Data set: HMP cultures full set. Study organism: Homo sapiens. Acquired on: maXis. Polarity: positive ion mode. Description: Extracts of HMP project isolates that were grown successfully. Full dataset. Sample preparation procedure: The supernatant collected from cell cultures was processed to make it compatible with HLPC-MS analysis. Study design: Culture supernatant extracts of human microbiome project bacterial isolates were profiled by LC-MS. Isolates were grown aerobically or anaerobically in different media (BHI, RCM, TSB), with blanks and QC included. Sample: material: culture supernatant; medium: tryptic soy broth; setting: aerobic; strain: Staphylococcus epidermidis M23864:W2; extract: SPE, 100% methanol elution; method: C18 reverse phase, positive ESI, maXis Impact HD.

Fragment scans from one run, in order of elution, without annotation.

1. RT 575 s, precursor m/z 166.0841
mz = { 83.0534,103.0465,119.0830,119.8755,120.0097,120.0767,121.0808,124.0823,125.0740,131.0445,137.1026,139.1217,166.0856 };
abundance = { 31,114,50,58,31,1000,133,269,61,36,42,52,323 };

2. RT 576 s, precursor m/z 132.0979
mz = { 86.0886,87.0922,88.0359,100.0092,109.0129,121.9612,123.9613,132.0951 };
abundance = { 1000,127,106,77,50,203,40,159 };

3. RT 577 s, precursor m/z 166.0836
mz = { 79.0472,83.0530,103.0487,107.0459,117.9526,120.0323,120.0757,124.0821,131.0435,139.1188,149.0555 };
abundance = { 51,31,31,69,36,35,1000,128,120,38,124 };

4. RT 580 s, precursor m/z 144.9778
mz = { 121.9345,121.9612,123.9581,131.9561,144.9780 };
abundance = { 37,1000,75,101,179 };

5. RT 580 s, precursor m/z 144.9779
mz = { 121.9603,123.9582,131.9578,144.9763 };
abundance = { 1000,130,102,97 };

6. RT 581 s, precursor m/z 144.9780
mz = { 103.9491,121.9607,123.9594,131.9561,144.9791 };
abundance = { 36,1000,167,57,231 };

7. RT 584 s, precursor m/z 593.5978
mz = { 162.9936,282.0518,309.3268,310.3122,311.3155,312.3174,327.3395,328.3442,355.3717,513.3289,593.6024 };
abundance = { 61,32,273,1000,231,49,434,86,46,37,569 };

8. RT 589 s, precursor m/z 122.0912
mz = { 105.0633,106.0672,122.0919 };
abundance = { 1000,76,251 };

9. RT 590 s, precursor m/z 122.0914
mz = { 103.0458,105.0642,106.0686,122.0926 };
abundance = { 39,1000,62,259 };

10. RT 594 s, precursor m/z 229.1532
mz = { 100.0682,101.0963,135.0003,135.9290,145.0758,153.1325,154.0411,203.1449,211.1060,211.1276,229.1530 };
abundance = { 45,130,93,89,93,117,57,65,61,182,1000 };

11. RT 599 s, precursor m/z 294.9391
mz = { 90.9700,91.0485,139.1213,156.1777,158.9613,160.9648,167.0651,176.9722,202.0735,204.9905,226.9528,249.1299,254.1352,282.1320 };
abundance = { 1000,59,77,56,740,62,103,91,127,62,348,59,106,97 };

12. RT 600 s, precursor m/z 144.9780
mz = { 121.9605,123.9591,131.9575,144.9775 };
abundance = { 1000,149,88,203 };

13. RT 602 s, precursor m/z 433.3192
mz = { 83.0780,84.0731,85.0933,95.0789,97.0951,109.0952,111.1113,123.1112,129.0965,271.2255,284.0894,299.2585,301.1168,341.3040 };
abundance = { 136,376,193,192,127,144,140,126,127,118,99,389,1000,134 };

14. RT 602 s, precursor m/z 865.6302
mz = { 81.0599,84.0730,85.0939,95.0805,111.1077,123.1114,137.1246,267.2663,301.1145,341.3036,565.5215,566.5259,567.5264,865.6279 };
abundance = { 30,43,26,48,29,34,30,28,198,50,423,222,34,1000 };

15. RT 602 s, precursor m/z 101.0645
mz = { 79.9890,88.0028,88.9951,89.9937,90.9428,97.0014,98.0011,99.0020,101.0644 };
abundance = { 58,32,484,69,43,35,1000,104,43 };

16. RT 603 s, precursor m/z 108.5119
mz = { 85.9985,86.9973,87.9973,95.0047,96.0035,97.0049,98.0014,105.0086,106.0100 };
abundance = { 108,1000,97,93,731,67,40,78,60 };

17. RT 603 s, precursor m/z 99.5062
mz = { 74.9262,86.9977,87.9975,88.9929,96.0023,97.0039,98.0011 };
abundance = { 36,246,225,56,148,1000,177 };

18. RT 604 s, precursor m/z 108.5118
mz = { 77.9921,85.9992,86.9972,87.9986,95.0053,96.0030,97.0033,105.0086,106.0092 };
abundance = { 44,69,1000,42,71,797,94,121,62 };

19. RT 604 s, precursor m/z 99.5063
mz = { 86.9971,87.9974,88.9938,90.9398,96.0021,97.0032,98.0011 };
abundance = { 307,302,56,59,308,1000,193 };

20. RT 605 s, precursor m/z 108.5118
mz = { 77.9911,85.9996,86.9973,95.0054,96.0029,97.0013,98.0089,105.0077 };
abundance = { 64,92,908,108,1000,36,57,84 };

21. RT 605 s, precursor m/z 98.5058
mz = { 77.9919,83.9850,85.9991,86.9974,87.9992,88.9958,90.9416,95.0069,96.0031,97.0029 };
abundance = { 73,33,60,1000,133,36,127,51,878,583 };

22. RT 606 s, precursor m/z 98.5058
mz = { 77.9913,86.0017,86.9974,87.9967,90.9403,95.0048,96.0030,97.0033 };
abundance = { 73,44,1000,109,57,37,986,212 };

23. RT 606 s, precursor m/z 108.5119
mz = { 77.9914,85.9979,86.9973,87.9964,95.0049,96.0027,98.0074,105.0093 };
abundance = { 75,109,1000,34,74,751,43,106 };

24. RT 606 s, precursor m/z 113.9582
mz = { 74.9300,90.9406,92.9409,99.0017,99.9998,100.9362,108.9523,113.9571 };
abundance = { 31,1000,51,53,38,132,291,667 };

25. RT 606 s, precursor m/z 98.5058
mz = { 77.9899,86.9970,87.9976,95.0054,96.0029,97.0036 };
abundance = { 61,678,40,45,1000,125 };

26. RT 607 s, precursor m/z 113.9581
mz = { 74.9286,89.9931,90.9405,99.0002,100.9360,108.9532,113.9579 };
abundance = { 34,38,1000,58,159,275,702 };

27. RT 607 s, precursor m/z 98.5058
mz = { 77.9917,85.9981,86.9970,87.9959,90.9411,95.0056,96.0028,97.0027 };
abundance = { 45,42,954,45,62,56,1000,55 };

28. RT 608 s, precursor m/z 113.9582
mz = { 90.9408,100.9360,108.0054,108.9529,113.9580 };
abundance = { 1000,171,36,271,861 };

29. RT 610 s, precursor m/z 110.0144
mz = { 77.9917,85.9995,86.9969,96.0029,97.0038,99.0069,105.0084,106.0084 };
abundance = { 72,45,1000,788,53,51,114,37 };

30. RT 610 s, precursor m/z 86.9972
mz = { 76.9944,86.9968 };
abundance = { 169,1000 };
